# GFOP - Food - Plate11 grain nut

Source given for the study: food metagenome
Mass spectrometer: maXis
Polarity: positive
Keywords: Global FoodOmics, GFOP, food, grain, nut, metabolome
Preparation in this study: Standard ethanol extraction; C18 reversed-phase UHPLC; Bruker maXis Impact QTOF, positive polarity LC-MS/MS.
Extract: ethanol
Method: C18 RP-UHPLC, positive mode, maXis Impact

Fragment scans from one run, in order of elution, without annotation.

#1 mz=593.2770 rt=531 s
593.2749; 1.00
534.2662; 0.07
533.2536; 0.12
533.2159; 0.04
493.3942; 0.10
153.0540; 0.05

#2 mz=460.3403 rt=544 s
460.3398; 1.00
402.3052; 0.01
401.3012; 0.03
196.0943; 0.01
179.0867; 0.05
178.0838; 0.44
147.1161; 0.01
107.0855; 0.01

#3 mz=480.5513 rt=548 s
480.5505; 1.00
467.4099; 0.02
466.4006; 0.04
454.4061; 0.03
242.2880; 0.02

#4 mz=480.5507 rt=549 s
480.5504; 1.00
466.4049; 0.03
242.2883; 0.01

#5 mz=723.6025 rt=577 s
723.6008; 1.00
579.5298; 0.03
504.3497; 0.03
185.0753; 0.04
184.0725; 0.48
148.9996; 0.02

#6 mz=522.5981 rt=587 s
522.5978; 1.00
520.5846; 0.12
270.3180; 0.03
184.0742; 0.07
124.9972; 0.02

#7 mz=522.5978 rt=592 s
522.5972; 1.00
520.5812; 0.13
381.3312; 0.03
270.3213; 0.02
184.0724; 0.07
104.1075; 0.02

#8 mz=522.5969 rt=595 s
522.5975; 1.00
520.5803; 0.12
381.3311; 0.02
270.3157; 0.02
184.0765; 0.04

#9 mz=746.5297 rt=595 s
622.4146; 0.08
605.5450; 0.13
604.5401; 0.50
603.5317; 1.00
602.5181; 0.09
577.5149; 0.08
575.4982; 0.09
563.3734; 0.12
505.3313; 0.08
447.2928; 0.12
389.2497; 0.09
313.1987; 0.07
308.2933; 0.12
265.2535; 0.11
184.0733; 0.32
175.1327; 0.15
157.1026; 0.07
117.0904; 0.09

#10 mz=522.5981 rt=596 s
522.5966; 1.00
520.5807; 0.14
270.3138; 0.03
184.0728; 0.05

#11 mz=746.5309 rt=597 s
737.4920; 0.09
679.4635; 0.14
621.4216; 0.14
605.5454; 0.13
604.5385; 0.40
603.5319; 1.00
602.5126; 0.12
563.3782; 0.17
505.3386; 0.17
447.2932; 0.19
389.2527; 0.16
331.2120; 0.09
308.2958; 0.21
265.2544; 0.09
186.1240; 0.10
184.0724; 0.34
175.1349; 0.15
135.1157; 0.11

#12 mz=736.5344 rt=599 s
736.5334; 0.54
734.5696; 0.12
306.2805; 0.01
186.0762; 0.01
185.0768; 0.06
184.0727; 1.00
124.9982; 0.01

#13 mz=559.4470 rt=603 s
557.4561; 0.05
542.4365; 0.08
541.4253; 0.05
191.0826; 0.31
175.0585; 0.16
174.0545; 1.00
163.0550; 0.05
162.0534; 0.54
146.0606; 0.11

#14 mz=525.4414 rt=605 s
525.4357; 0.03
523.6016; 0.53
523.5154; 0.02
523.4092; 0.02
522.5983; 1.00
508.4207; 0.04
381.3300; 0.02
184.0744; 0.03
177.0987; 0.03
161.0794; 0.10
160.0752; 0.70
159.0687; 0.03

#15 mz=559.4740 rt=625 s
557.4333; 1.00
542.4899; 0.12
282.2804; 0.07
280.2639; 0.13
279.2318; 0.11
277.2158; 0.11
264.2706; 0.08
262.2528; 0.71
208.0791; 0.12
207.0762; 0.96
189.0660; 0.30
161.0698; 0.18
149.1342; 0.07
145.1027; 0.08
135.1188; 0.08
121.1013; 0.11
95.0865; 0.07
81.0727; 0.07

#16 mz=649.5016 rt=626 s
649.5023; 1.00
647.4826; 0.22
647.4276; 0.07
646.5301; 0.13
635.5234; 0.06
617.5154; 0.07
609.2869; 0.09
353.2688; 0.08
339.2892; 0.22
339.2530; 0.08
337.2721; 0.12
337.2388; 0.12
335.2630; 0.06
279.2311; 0.06
261.2194; 0.18
149.1333; 0.08
135.1162; 0.06
109.0989; 0.06

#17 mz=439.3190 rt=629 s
439.3170; 0.13
191.0289; 0.08
174.0251; 0.06
173.0199; 1.00

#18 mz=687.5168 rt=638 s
687.5168; 1.00
685.4598; 0.04
549.4770; 0.04
548.4798; 0.15
547.4760; 0.38
547.4177; 0.04
407.2785; 0.03
351.2505; 0.11
339.2919; 0.05
337.2739; 0.04
313.2741; 0.03
285.2423; 0.03
261.2311; 0.03
211.2016; 0.04

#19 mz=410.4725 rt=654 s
410.4728; 1.00
408.4223; 0.05
368.3858; 0.06
205.1206; 0.07
191.1059; 0.15
190.0985; 0.03
177.0917; 0.32
162.0675; 0.03
152.0830; 0.04
151.0753; 0.97
150.0673; 0.05
149.1347; 0.03
149.0978; 0.04
137.1303; 0.04
123.0782; 0.03
109.1019; 0.05
109.0659; 0.08
97.0667; 0.04

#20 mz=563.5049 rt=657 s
563.5069; 0.07
561.5061; 0.03
561.3234; 0.06
560.5084; 0.05
545.5142; 0.04
544.5095; 0.10
310.3112; 0.06
283.2800; 0.05
282.2787; 0.27
265.2708; 0.21
264.2687; 1.00
262.2496; 0.04
253.2733; 0.03
252.2673; 0.13
245.2250; 0.03
133.1026; 0.03
109.1008; 0.04
95.0842; 0.03

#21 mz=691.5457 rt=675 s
691.5479; 1.00
597.4828; 0.03
409.2959; 0.04
353.2684; 0.07

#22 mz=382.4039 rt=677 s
382.4038; 1.00
215.1797; 0.06
175.1484; 0.06
161.1308; 0.04
147.1167; 0.11
133.1037; 0.04
95.0858; 0.05

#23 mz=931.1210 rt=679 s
931.1180; 1.00
602.5201; 0.04
601.5240; 0.06

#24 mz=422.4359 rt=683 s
422.4362; 1.00
256.2602; 0.29
200.2013; 0.29
170.1537; 0.23

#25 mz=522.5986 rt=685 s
522.5984; 1.00
520.5802; 0.03
506.5303; 0.04
493.5638; 0.01
492.5461; 0.01
282.3189; 0.02
282.2784; 0.03
270.3175; 0.03
265.2715; 0.04
264.2686; 0.14
254.2843; 0.04
252.2699; 0.03
242.2834; 0.02
125.0802; 0.01

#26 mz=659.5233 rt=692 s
659.5216; 1.00
659.4210; 0.03

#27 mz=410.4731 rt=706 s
410.4725; 1.00
186.2221; 0.05

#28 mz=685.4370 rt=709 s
685.4360; 1.00

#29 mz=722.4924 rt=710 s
686.4382; 0.27
685.4374; 1.00
665.4610; 0.08
664.4573; 0.38
663.4534; 0.75
609.3961; 0.09
608.3947; 0.38
607.3908; 0.98
607.2629; 0.02
553.3340; 0.07
552.3315; 0.33
551.3290; 0.89
497.2782; 0.04
496.2687; 0.22
495.2664; 0.68
440.2060; 0.02
439.2049; 0.11
383.1351; 0.02

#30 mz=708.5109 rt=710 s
708.5146; 0.04
665.4599; 0.09
664.4588; 0.42
663.4540; 0.87
610.4006; 0.02
609.3995; 0.10
608.3950; 0.43
607.3914; 1.00
554.3485; 0.02
553.3320; 0.05
552.3322; 0.39
551.3300; 0.95
497.2756; 0.05
496.2692; 0.24
495.2665; 0.80
495.1845; 0.02
440.2025; 0.04
439.2042; 0.13

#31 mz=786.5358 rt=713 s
664.4545; 0.05
663.4537; 0.09
608.3871; 0.04
607.3921; 0.10
552.3241; 0.04
551.3292; 0.11
495.2620; 0.06
185.0775; 0.05
184.0724; 1.00
126.0840; 0.02
125.0812; 0.14
124.0860; 0.42
123.0924; 0.06

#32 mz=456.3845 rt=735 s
456.3829; 1.00
454.4837; 0.05
453.4855; 0.25
191.0965; 0.07
190.0853; 0.28

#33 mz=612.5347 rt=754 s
612.5324; 1.00
